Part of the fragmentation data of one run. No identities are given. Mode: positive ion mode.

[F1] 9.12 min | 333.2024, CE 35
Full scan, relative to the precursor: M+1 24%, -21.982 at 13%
333.2024	100
70.0648	61
315.1420	42
316.1763	39
112.0864	25
169.1078	20
140.0072	20
96.9760	18
316.0938	17
126.1317	17
282.9739	17
63.0923	17
271.2107	16
133.0777	16
182.9737	16
108.9514	15
133.9614	15

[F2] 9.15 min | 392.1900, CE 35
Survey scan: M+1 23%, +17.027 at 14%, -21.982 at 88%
392.1896	100
333.1518	6
359.7905	2
374.1797	2
165.0454	2
101.9311	2
261.3024	2
110.8654	2
150.0406	1
201.2516	1

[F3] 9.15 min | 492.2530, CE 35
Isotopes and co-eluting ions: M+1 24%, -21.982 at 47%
492.2530	100
447.2318	5
376.1946	4
474.2401	2
364.1956	2
265.1256	2
422.3174	2
248.1359	2

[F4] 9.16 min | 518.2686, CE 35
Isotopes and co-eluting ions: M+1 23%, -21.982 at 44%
518.2683	100
419.2003	7
319.1732	6
362.1804	4
390.2104	3
376.1948	3
299.8397	2
264.1299	2
79.9960	2

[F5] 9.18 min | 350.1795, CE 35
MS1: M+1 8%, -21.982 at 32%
350.1794	100
90.9762	15
71.0851	4
75.9545	4

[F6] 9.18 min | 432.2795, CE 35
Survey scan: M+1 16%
89.0594	100
235.1924	85
171.0750	84
317.3866	81
129.1223	78
225.1595	73

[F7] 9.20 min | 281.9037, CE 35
90.9762	100
113.1187	27
113.0488	27
198.0668	24

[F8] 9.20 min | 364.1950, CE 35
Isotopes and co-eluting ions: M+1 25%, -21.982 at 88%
364.1950	100
160.0340	37
231.2754	15
231.8437	14
101.8763	13

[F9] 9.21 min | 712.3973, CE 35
712.4013	100
169.1340	27
393.8858	15
89.0598	15
674.9277	15
133.0861	14
395.8867	13
531.5922	13
592.2161	12
155.0813	12
286.2708	12
297.1539	12
109.1317	11
408.7337	11

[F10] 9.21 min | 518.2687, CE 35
518.2689	100
173.4628	34
191.9649	9
85.3393	9
314.7443	9
190.4749	8

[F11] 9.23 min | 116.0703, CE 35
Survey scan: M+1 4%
70.0648	100
116.0701	10

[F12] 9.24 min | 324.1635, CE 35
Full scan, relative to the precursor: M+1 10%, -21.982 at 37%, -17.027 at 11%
324.1631	100
250.1182	3
222.1200	3
306.1522	3
169.8672	3

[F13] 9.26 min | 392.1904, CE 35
392.1924	100
165.1679	40
211.2529	32
115.9664	32
71.0833	30
141.1240	30
63.0319	29

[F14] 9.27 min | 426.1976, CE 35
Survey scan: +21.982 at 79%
70.0648	100
302.2115	63
107.0499	62
167.8673	62
83.9268	58
153.1684	57
123.9923	57
78.0358	56
343.1753	56
201.1355	53
152.1982	53
391.2431	53
91.8823	52

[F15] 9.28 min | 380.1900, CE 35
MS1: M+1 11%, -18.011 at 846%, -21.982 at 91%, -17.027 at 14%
380.1904	100
336.1634	17
195.1218	9
89.0595	8
298.2244	8
202.8167	7
156.8174	7
241.2168	6

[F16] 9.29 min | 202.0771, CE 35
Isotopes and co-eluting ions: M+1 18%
202.0770	100
86.0596	5
102.0909	4
58.8902	3
64.9113	3

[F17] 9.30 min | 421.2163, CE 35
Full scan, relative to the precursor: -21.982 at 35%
421.2168	100
362.1789	11
80.9475	6
186.0404	6
279.1416	6
90.9762	5
216.9226	5
151.1971	5
410.9167	5
121.1412	5
258.8933	5
161.0582	5
153.1146	4

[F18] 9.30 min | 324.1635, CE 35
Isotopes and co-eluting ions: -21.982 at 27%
324.1636	100
115.0749	18
215.2093	16
117.9032	15
90.9761	14

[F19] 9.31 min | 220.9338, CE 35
90.9762	100
147.3563	82
173.4596	70
147.3391	48
147.3742	44
147.3475	42
147.3816	35
147.3642	32
203.4452	31
56.0511	29

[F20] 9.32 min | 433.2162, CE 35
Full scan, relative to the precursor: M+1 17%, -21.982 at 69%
433.2155	100
388.1953	4
336.1610	4
333.7005	4
247.8709	4
323.0421	3
99.8575	3
128.0104	3
360.9554	3
104.9504	3
72.9378	3
235.1647	3
268.9075	3
121.8775	3
89.0593	3
268.7646	3
313.2332	3
152.8404	2

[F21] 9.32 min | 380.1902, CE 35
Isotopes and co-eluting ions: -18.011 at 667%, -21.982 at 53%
380.1903	100
173.4635	59
173.4543	26
63.6284	18
150.6296	18
92.6445	16
179.9129	16
195.1211	16

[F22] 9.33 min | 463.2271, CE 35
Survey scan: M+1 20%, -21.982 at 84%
463.2267	100
376.1944	10
433.2164	7
364.1577	7
187.2266	3
448.5098	3

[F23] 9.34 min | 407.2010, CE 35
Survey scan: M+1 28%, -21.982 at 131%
407.2010	100
187.9756	5
156.8248	5
217.8419	5
178.0389	5
318.1038	4

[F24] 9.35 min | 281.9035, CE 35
90.9762	100
64.0920	20
152.8863	18

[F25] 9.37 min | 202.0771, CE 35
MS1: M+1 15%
202.0770	100
173.8728	4
182.1086	4
175.9316	3
81.0692	3
133.8674	3
102.0909	3

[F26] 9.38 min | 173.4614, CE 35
173.4587	100
156.0758	55
60.1049	50
115.2444	49
72.6388	48
139.4827	48
54.2215	47
84.4265	47
156.1746	46
103.6818	46
147.6837	46
56.0956	44
50.3111	43

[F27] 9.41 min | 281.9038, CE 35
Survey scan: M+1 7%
173.4630	100
90.9762	90
173.4540	47
218.3742	25
154.8780	23
120.2982	23
81.0951	23
176.3450	22
184.7684	22

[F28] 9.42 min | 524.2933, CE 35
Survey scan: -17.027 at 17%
524.2926	100
70.0648	14
89.0594	12
294.1547	8
252.9030	7
292.1340	6
306.2769	6
127.0863	6
91.9456	6
155.0808	6
501.2424	6
107.8661	6
83.9034	5

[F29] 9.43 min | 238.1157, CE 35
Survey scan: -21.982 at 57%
238.1154	100
187.2389	10
147.1439	10
164.9437	9

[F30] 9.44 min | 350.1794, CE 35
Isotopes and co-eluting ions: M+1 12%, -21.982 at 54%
350.1795	100
90.9762	42
179.0421	7
251.1100	7
62.0822	7
265.7067	6
144.9878	6
343.9277	6
205.0572	6
315.1434	5
310.0988	5
119.0174	5

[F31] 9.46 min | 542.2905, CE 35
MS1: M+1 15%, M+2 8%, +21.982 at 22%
542.2898	100
169.1328	23
254.1486	19
325.1861	10
301.1338	9
532.8434	8

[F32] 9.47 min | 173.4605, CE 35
70.0648	100
71.0682	67
86.0594	40
153.1092	40
84.0803	33
53.9412	30
83.9323	29

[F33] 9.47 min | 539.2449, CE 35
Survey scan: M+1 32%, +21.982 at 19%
438.0880	100
184.9975	95
414.8063	89
112.0360	87
217.8781	86
470.2870	84
464.4587	79
122.8390	77
283.7879	77
153.8688	74

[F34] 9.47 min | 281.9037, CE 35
90.9762	100
258.3180	26
168.0762	25
132.1243	25
205.0112	22
181.1487	21

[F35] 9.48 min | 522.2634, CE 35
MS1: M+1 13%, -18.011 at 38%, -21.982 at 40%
522.2632	100
478.2375	12
443.1996	6
504.2542	5
350.1793	4
423.1956	4
183.2260	3
425.8344	3
518.6581	3
329.8935	3
438.9233	3
84.9420	3
379.1707	3
415.7160	3
366.1737	3
445.3045	3
254.0168	2
304.3494	2
133.8508	2
383.9192	2
384.8795	2
89.9021	2

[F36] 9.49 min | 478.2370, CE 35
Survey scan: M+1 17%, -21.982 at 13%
478.2372	100
419.2001	14
350.1806	4
171.9846	4
137.1029	3

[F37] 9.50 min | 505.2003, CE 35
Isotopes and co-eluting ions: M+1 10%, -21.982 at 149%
505.2008	100
307.1367	13
133.0852	9
89.0593	7
460.1798	6
367.9495	5
265.2255	4
329.1392	4
443.5284	4
73.9033	4
92.0315	3
248.8366	3

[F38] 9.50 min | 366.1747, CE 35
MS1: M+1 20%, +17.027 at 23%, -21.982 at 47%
366.1744	100
336.1626	10
348.1638	7
267.1049	7
170.9914	5
161.1003	4
349.0584	4

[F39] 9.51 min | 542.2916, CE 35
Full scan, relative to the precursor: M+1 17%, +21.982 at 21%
542.2906	100
169.1326	31
254.1488	19
325.1861	15
115.0856	13
97.0697	10

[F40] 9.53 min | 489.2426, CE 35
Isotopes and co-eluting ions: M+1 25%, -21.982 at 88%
489.2418	100
285.1547	8
115.0859	5
430.2043	4
216.9215	4
290.1090	4
277.1258	4
325.8738	3
159.8569	3
80.9473	3
100.0179	2
76.0638	2

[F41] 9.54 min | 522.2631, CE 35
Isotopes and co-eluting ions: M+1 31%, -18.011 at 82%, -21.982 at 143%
522.2633	100
478.2374	10
291.0082	5
489.5588	5
406.0463	5

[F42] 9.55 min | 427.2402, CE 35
427.2407	100
70.0648	35
322.1501	21
77.0215	12
316.3112	12
95.9894	12
312.9645	12
423.2803	11
287.3239	11

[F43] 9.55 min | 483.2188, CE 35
70.0647	100
285.1535	32
296.1234	22
158.9632	22
70.0666	21
432.4731	21
172.0998	20
416.2933	20

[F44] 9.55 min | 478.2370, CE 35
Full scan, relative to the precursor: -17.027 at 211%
478.2377	100
251.8002	19
76.9869	18
93.9353	17
141.9422	17
121.9761	16
98.1094	16
96.8663	15

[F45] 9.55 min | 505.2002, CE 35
505.2006	100
89.0594	27
307.1377	21
334.7953	17
130.1196	16
222.0742	15
98.9250	15
180.0901	14
205.1294	13
185.8856	13
78.9553	13
95.8750	13
140.8885	13
324.9900	12
111.9948	12

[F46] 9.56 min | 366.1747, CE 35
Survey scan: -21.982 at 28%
366.1753	100
266.9827	40
272.3159	37
168.2143	36
283.7601	35
353.0694	35
244.0433	33
63.0252	33
72.0087	33
134.8213	32

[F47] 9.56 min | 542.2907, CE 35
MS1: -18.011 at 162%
542.2886	100
147.8715	50
77.9244	50
386.4779	47
275.9224	47
120.9140	45
427.7036	45
527.5485	44
317.0701	44
104.0159	41

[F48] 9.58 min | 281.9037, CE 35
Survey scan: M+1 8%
90.9762	100
254.1927	19
60.0893	19
75.0128	18
95.9495	17
123.0835	17

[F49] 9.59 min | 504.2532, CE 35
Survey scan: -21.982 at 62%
504.2525	100
405.1848	24
348.1632	13
361.1703	3
187.0179	3
460.3701	3
81.9499	3

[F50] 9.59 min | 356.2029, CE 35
356.2025	100
70.0648	79
122.8666	31
157.0300	30
95.0004	29
101.9061	28
133.0473	27

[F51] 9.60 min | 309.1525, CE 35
309.1522	100
59.0488	26
90.9763	15
77.9826	8
97.0724	8
211.2680	7
93.8602	6

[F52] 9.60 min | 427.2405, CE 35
427.2403	100
70.0648	35
329.6534	15
421.9177	13
196.0943	13
235.8266	13
116.9441	13
90.1015	12

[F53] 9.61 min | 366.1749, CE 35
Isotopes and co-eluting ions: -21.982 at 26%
366.1745	100
279.1423	18
103.9355	7
117.0072	6
91.9222	6
110.1028	5

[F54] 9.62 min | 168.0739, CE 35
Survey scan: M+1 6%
168.0741	100
164.1467	48
98.6998	46
97.7133	45
63.3683	44
124.9774	43
145.5302	41
132.5102	39

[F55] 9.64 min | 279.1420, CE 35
219.0561	100
279.1417	39
149.0226	14
173.0509	9
201.0459	5
87.0435	4
67.0539	4
105.0199	4
122.1497	3
261.2032	3

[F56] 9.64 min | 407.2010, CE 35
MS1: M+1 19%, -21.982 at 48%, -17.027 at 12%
407.2003	100
251.1103	12
308.1320	10
279.1059	3
389.1900	2
77.9573	2
239.7797	2
126.1037	2
190.9432	2
146.9227	2
93.9017	2

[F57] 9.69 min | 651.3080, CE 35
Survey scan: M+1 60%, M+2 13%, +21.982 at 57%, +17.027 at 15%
453.2450	100
296.1234	66
466.1930	65
633.2989	58
181.0598	40
155.0806	33
563.2457	32
221.7827	32
177.9964	31
613.4727	30
169.0969	30
567.9853	30
369.2736	30
268.1284	29
272.2642	29
140.9813	29
395.3932	28
197.1275	27
631.8209	27
478.8291	26
175.0193	26
201.1050	26

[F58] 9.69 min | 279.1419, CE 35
219.0561	100
149.0226	23
279.1419	17
201.0453	14
73.9659	4
263.2990	4
57.0695	4
87.0435	4
215.2045	4
73.0723	4
142.8351	4
98.0808	3

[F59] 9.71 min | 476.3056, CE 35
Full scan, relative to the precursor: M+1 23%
307.1368	100
89.0593	68
335.1674	50
445.8122	49
361.4478	49
295.0892	42
202.0046	40
382.0972	39

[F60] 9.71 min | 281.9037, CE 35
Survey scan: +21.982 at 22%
90.9762	100
217.1336	25
77.9846	22
56.0712	22
180.2008	22
97.0571	20
93.8833	20

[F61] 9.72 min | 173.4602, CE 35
56.0493	100
164.8803	50
97.0755	49
69.0812	46
142.8616	44

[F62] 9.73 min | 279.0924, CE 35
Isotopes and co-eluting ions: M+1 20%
173.4647	100
173.4556	81
108.6042	40
89.6653	36
68.9853	33
206.6501	33
114.3753	33
88.4087	32
143.9215	32
82.2571	31
65.7069	31

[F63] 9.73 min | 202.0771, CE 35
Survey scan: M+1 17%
202.0770	100
86.9614	4
86.0598	4
109.9084	4
83.0933	4

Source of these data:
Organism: Homo sapiens
Instrument: Obitrap ID-X Tribrid
Sample: material: tibial bone; time: 834 days post-mortem; decomposition stage: Skeletonised; clinical group: deceased body donor; method: HILIC, positive ESI, metabolomics
Study: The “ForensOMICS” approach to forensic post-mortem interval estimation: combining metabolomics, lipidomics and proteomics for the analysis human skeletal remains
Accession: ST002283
